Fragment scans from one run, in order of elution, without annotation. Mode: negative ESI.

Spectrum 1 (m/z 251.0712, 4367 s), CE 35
137.0855[7.18]
149.1779[13.32]
181.1214[9.87]
205.2613[12.86]
209.1959[38.72]
223.1759[100.00]
232.1629[19.46]
232.9168[22.61]
236.2207[8.14]

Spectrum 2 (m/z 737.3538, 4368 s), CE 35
251.0599[100.00]
401.1671[6.66]
407.1924[2.24]
423.4859[2.66]
456.1745[3.23]
485.2368[6.96]
553.4741[4.62]
575.6357[2.13]
577.2806[4.28]
609.2553[3.29]
611.2854[4.02]
625.1570[2.15]
652.9549[3.71]
690.3268[5.16]
693.3224[6.88]
718.9532[7.31]
719.6270[6.34]

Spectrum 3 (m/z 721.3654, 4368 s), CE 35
397.2499[7.94]
415.3177[3.40]
470.3777[2.06]
675.2891[100.00]

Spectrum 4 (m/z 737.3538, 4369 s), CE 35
222.2431[16.54]
251.0417[41.06]
252.1878[100.00]
378.2947[13.26]
397.2804[3.04]
401.2687[23.63]
413.3873[3.98]
452.8148[16.54]
464.9247[8.44]
495.0562[12.60]
517.4339[9.18]
549.5287[3.36]
633.0058[9.45]
650.6732[7.20]
667.4219[5.60]
670.0890[5.27]
676.6719[39.38]
678.4797[5.59]
691.7287[5.26]
693.7481[11.75]
694.3712[5.25]
702.1965[13.16]
715.5793[15.41]
720.5142[6.19]
721.4031[8.22]

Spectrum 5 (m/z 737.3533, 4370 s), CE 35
251.0652[100.00]
487.4258[3.32]
580.1406[2.11]
583.4382[2.40]
595.1932[2.95]
615.5297[2.47]
657.5161[4.15]
673.2947[2.02]
694.3934[3.00]
719.4701[7.09]

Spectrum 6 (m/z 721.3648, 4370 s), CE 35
397.2328[8.54]
484.5408[2.28]
675.2194[100.00]

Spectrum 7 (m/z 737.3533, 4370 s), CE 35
223.1174[6.02]
224.9863[3.08]
251.1522[100.00]
252.2177[69.53]
279.0243[5.25]
295.1835[6.23]
313.1041[3.47]
324.2975[6.78]
336.9576[9.54]
345.2550[20.00]
393.2462[8.02]
408.3072[3.05]
440.4191[4.66]
449.3790[6.79]
485.1596[7.03]
503.5308[4.85]
509.2363[9.01]
597.9597[8.76]
636.5552[2.88]
654.2536[9.81]
675.5149[10.36]
677.4816[6.90]
679.8329[8.12]
692.9067[8.87]
694.5093[5.91]
702.6088[17.07]
719.6890[9.77]
720.3267[11.58]

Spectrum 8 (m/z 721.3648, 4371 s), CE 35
397.3262[7.67]
398.2512[3.74]
469.3403[4.53]
470.1279[2.94]
471.3464[2.08]
661.3784[5.08]
675.2089[100.00]
676.3098[45.73]
703.6591[2.47]

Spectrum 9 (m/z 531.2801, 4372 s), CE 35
235.1226[2.42]
249.2748[88.04]
253.1941[14.28]
485.0756[100.00]

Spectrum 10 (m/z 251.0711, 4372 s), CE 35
143.8532[3.22]
148.9422[5.83]
177.0933[2.44]
178.9961[13.39]
184.9274[3.01]
193.1188[2.77]
195.2241[6.03]
196.1731[10.46]
207.1997[37.70]
208.1481[69.11]
209.1141[41.22]
211.0190[2.33]
222.1017[34.79]
223.1373[100.00]
223.9964[58.01]
225.2067[18.85]
233.2123[3.77]
236.9624[5.93]

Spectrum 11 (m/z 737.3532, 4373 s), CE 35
251.2135[100.00]
252.2177[99.61]
329.3842[7.74]
401.1180[22.72]
405.2279[8.56]
441.0847[9.36]
443.3916[17.46]
468.2753[10.52]
487.2339[5.37]
557.7461[11.71]
658.0226[14.06]
675.7790[8.11]
678.4628[14.64]
691.5057[24.93]
694.5067[67.48]
715.8817[14.45]

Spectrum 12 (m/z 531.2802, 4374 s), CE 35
249.2852[77.44]
253.1976[12.81]
485.0674[100.00]

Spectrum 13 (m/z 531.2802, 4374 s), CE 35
249.2444[35.16]
253.1602[10.55]
254.1405[4.72]
485.3608[14.10]
486.2559[100.00]

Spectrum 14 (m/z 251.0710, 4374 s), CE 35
179.1561[8.04]
180.1588[5.93]
181.1820[3.27]
193.2248[2.61]
205.9890[2.99]
207.0489[24.07]
208.0671[100.00]
209.0798[36.28]
222.1200[16.04]
223.1467[60.38]
224.1192[31.99]
237.2649[2.45]

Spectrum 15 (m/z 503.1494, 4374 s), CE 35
251.2048[100.00]
401.1190[3.03]
418.2313[10.22]
445.0466[3.07]
457.3060[4.39]
459.1138[2.47]
485.2795[3.13]
488.3125[5.41]

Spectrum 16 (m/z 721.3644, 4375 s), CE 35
397.2366[9.36]
675.2516[100.00]
676.3221[10.66]

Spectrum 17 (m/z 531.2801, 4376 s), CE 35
249.1845[77.00]
253.1858[14.32]
485.1118[100.00]

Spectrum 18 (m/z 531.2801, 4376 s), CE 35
235.0506[3.01]
249.1959[38.53]
250.3096[52.54]
253.1438[11.71]
254.1202[4.22]
485.2643[12.04]
486.1285[100.00]

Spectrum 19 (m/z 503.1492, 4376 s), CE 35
251.1751[100.00]
387.0514[2.61]
418.4141[5.42]
457.1182[6.96]
459.3309[2.13]

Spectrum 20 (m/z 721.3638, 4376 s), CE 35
397.1844[4.47]
470.5677[2.18]
675.2601[100.00]
676.2808[10.80]

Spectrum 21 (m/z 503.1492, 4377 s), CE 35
251.0615[100.00]
252.0652[68.31]
435.9878[2.04]
457.1787[7.50]
459.2793[2.46]
460.4756[6.25]
467.1920[2.60]
473.5207[2.01]
474.4272[2.13]
485.4352[4.88]
489.3652[2.24]

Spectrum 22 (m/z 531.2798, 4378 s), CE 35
235.1595[2.05]
249.2239[36.11]
250.3055[57.67]
253.0770[10.28]
254.2039[5.24]
485.2840[23.60]
486.2307[100.00]

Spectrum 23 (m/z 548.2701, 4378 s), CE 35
190.2171[42.72]
251.2475[22.31]
470.8797[27.91]
476.3993[26.98]
502.4184[48.80]
503.7064[17.70]
504.3252[100.00]
512.5472[44.02]
530.2195[66.75]

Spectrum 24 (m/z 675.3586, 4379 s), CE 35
235.0427[5.52]
277.1933[2.92]
287.0570[5.49]
305.2286[6.67]
397.2618[100.00]
415.2896[31.62]

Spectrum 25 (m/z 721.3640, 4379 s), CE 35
391.4222[4.11]
392.1746[2.43]
398.3757[2.15]
399.1429[5.42]
410.9863[2.56]
452.2708[3.41]
627.5919[2.04]
663.3331[6.24]
676.2311[100.00]
677.3092[63.96]
678.9594[3.34]
679.6467[3.12]
705.6999[4.24]

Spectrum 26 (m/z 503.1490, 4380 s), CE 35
174.9420[3.24]
251.1925[100.00]
252.1744[73.34]
341.3038[4.32]
404.2899[7.65]
426.6757[3.57]
457.1761[8.76]
458.1722[9.05]
485.3100[9.16]
486.2895[7.14]

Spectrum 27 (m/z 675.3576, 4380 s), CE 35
235.1501[5.34]
253.0600[2.47]
277.3103[4.86]
287.1847[2.68]
305.0994[5.07]
397.1348[100.00]
415.2909[37.55]

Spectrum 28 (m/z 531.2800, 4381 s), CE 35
237.2526[2.46]
249.1230[18.07]
250.1585[18.82]
251.1883[15.65]
254.1795[7.97]
311.1476[4.98]
387.4601[7.86]
388.9410[3.22]
397.0671[4.64]
484.7542[4.19]
487.1356[100.00]
489.1432[9.98]
515.4431[5.64]

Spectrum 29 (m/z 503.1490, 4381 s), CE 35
210.1428[8.75]
240.9043[12.96]
250.9448[97.22]
252.0896[60.99]
253.2776[71.48]
263.0690[13.46]
266.8920[14.87]
292.9962[8.81]
313.3104[26.64]
359.1720[49.12]
364.9724[15.21]
373.0715[19.03]
382.9325[8.34]
385.4076[22.09]
391.1003[20.76]
412.8623[19.02]
421.0090[90.72]
435.2510[13.45]
437.0234[13.05]
442.3451[28.10]
443.9385[8.31]
447.3396[16.86]
459.1577[67.53]
461.3351[53.56]
468.4593[34.33]
473.2007[33.57]
476.8951[15.41]
487.2614[100.00]

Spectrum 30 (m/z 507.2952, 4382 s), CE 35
145.0502[4.82]
415.3737[52.54]
433.3664[100.00]

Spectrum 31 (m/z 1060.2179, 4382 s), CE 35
809.2244[100.00]

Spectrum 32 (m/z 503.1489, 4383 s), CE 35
203.7708[7.78]
251.2485[62.16]
252.1703[100.00]
253.0746[95.85]
259.2025[10.83]
260.9889[5.44]
299.2260[14.79]
325.1977[25.07]
329.1200[5.05]
373.1784[7.23]
385.3535[7.27]
399.2333[10.36]
403.2393[14.03]
420.3448[8.00]
425.4780[6.13]
435.7611[11.29]
438.9529[10.60]
443.6736[10.66]
449.4116[6.88]
457.3908[15.30]
459.4122[10.21]
460.2753[6.70]
461.2303[25.34]
469.3566[15.81]
477.2237[7.62]
486.5170[9.52]
487.3036[18.68]
497.3068[9.14]

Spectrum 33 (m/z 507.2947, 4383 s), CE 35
145.0399[4.92]
415.3623[53.17]
433.3807[100.00]

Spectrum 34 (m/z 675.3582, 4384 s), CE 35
235.1122[5.04]
277.2835[5.47]
287.0568[2.77]
305.2540[4.68]
323.1829[2.85]
397.2780[100.00]
415.2084[37.89]
439.2881[3.09]

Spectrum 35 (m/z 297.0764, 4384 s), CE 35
93.0080[2.95]
136.9853[3.49]
171.0659[10.03]
175.1706[13.18]
183.1413[10.27]
198.0048[4.35]
203.1815[3.31]
213.1458[4.74]
221.1784[9.11]
225.1628[10.69]
235.2460[12.82]
237.0205[6.05]
251.1210[60.84]
253.2011[100.00]
253.9612[7.92]
269.1723[12.82]
277.9206[2.78]
278.7913[23.14]
281.2005[19.96]

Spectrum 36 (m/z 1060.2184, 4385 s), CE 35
809.2260[100.00]

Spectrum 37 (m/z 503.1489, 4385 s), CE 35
171.0800[5.39]
193.1752[4.76]
243.1212[7.89]
251.1686[85.74]
252.1333[100.00]
253.1306[52.29]
254.1182[6.50]
268.1514[16.36]
305.3658[16.92]
342.3641[6.50]
367.3031[11.53]
381.2340[5.44]
383.2035[23.27]
385.1974[6.51]
415.3895[7.97]
420.0247[9.12]
425.4719[5.85]
431.4027[55.42]
442.3039[7.38]
452.0623[4.16]
455.2038[9.07]
459.4036[25.32]
461.4472[5.58]
463.5121[16.38]
469.3650[5.34]
474.4416[9.97]
486.3581[18.98]
487.2284[89.89]

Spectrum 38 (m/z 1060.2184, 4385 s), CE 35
809.2977[100.00]
810.2454[52.44]

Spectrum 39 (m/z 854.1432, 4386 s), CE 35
558.1382[38.21]
559.1839[32.01]
602.5011[7.51]
603.1519[60.69]
809.2231[100.00]

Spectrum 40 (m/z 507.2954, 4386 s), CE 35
144.9883[6.01]
415.3436[53.03]
433.3449[100.00]

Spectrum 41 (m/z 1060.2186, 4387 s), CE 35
808.6102[7.87]
809.2679[100.00]

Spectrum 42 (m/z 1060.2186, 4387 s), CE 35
809.2916[100.00]
810.2260[90.58]

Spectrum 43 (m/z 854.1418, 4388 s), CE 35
558.1861[36.94]
559.2432[30.47]
603.0872[67.19]
809.2327[100.00]
810.2232[3.66]

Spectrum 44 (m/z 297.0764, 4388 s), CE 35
126.8455[2.38]
144.8685[2.18]
152.8844[3.67]
167.0970[6.25]
171.1355[16.06]
180.9295[8.86]
183.1824[18.04]
194.9509[8.14]
197.8785[5.81]
199.1068[12.60]
207.1377[3.76]
225.1001[12.62]
226.0721[6.84]
237.0569[11.99]
239.2527[2.94]
240.1852[5.51]
251.1005[54.98]
253.1908[88.43]
269.1154[22.55]
279.3109[100.00]
280.0768[3.53]
281.2360[9.99]
281.9939[9.27]

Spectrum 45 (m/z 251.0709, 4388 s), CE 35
87.0357[5.36]
105.9704[2.76]
113.0558[6.16]
115.1439[6.65]
118.1252[16.17]
139.1065[3.23]
143.0574[3.53]
145.9757[3.34]
150.9518[2.35]
161.1952[3.23]
168.1948[8.29]
175.9063[4.10]
179.9758[18.90]
181.2027[10.74]
181.9491[10.80]
183.1069[3.52]
192.9448[4.10]
196.9608[3.20]
207.1960[18.84]
208.1152[50.73]
209.1669[67.82]
210.0605[44.80]
211.2068[8.46]
222.8446[68.21]
224.0688[100.00]
225.0017[82.67]
234.2267[2.10]
235.0709[13.35]

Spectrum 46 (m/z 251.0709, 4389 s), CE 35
104.9983[6.85]
208.1502[89.00]
209.2339[47.90]
222.1165[24.40]
223.0940[100.00]
224.2184[34.05]
235.9256[10.78]

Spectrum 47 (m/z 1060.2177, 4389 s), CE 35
809.3009[100.00]
810.2637[45.63]

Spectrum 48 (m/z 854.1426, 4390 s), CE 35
558.2021[42.02]
559.1993[34.35]
603.1312[74.76]
808.1811[2.71]
809.2813[100.00]

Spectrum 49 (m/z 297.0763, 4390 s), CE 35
123.1109[10.33]
129.0756[2.06]
135.0189[8.06]
183.1272[15.19]
183.9099[2.71]
191.1761[4.63]
209.1593[2.84]
210.9527[4.70]
212.9871[5.31]
221.1959[3.52]
227.1740[3.26]
229.0882[10.56]
249.2696[5.96]
251.1563[74.37]
252.1193[2.58]
253.2688[65.23]
253.8868[3.38]
255.1287[2.16]
269.0782[16.54]
279.3370[100.00]
281.2736[3.39]
282.2936[3.36]
286.9562[2.85]

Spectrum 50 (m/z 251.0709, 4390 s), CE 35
113.1385[7.49]
118.0607[5.61]
129.0978[6.85]
141.1284[4.53]
147.1738[12.95]
149.8558[9.64]
150.8374[7.94]
161.1304[13.71]
167.0430[27.88]
181.1170[3.35]
196.0149[5.04]
197.1016[6.48]
206.1833[13.51]
207.1870[8.53]
209.2602[75.93]
210.1402[44.09]
211.1125[9.61]
221.8746[2.93]
223.1223[87.94]
224.1720[100.00]
225.1196[78.52]
226.2028[4.13]
237.0836[14.51]

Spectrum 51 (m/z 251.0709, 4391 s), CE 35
181.1084[17.15]
207.0513[100.00]
208.1969[16.10]
221.9297[3.24]
223.1452[76.89]

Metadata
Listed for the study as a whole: Petroselinum crispum, blank sample
Acquired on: LTQ-FT (Thermo Fisher Scientific)
Sample: tissue: shoot; organism: Petroselinum crispum; treatment: cultivation shelf grown, 34S labeled; cultivar: Paramount
Project: LC-MS analysis of parsley
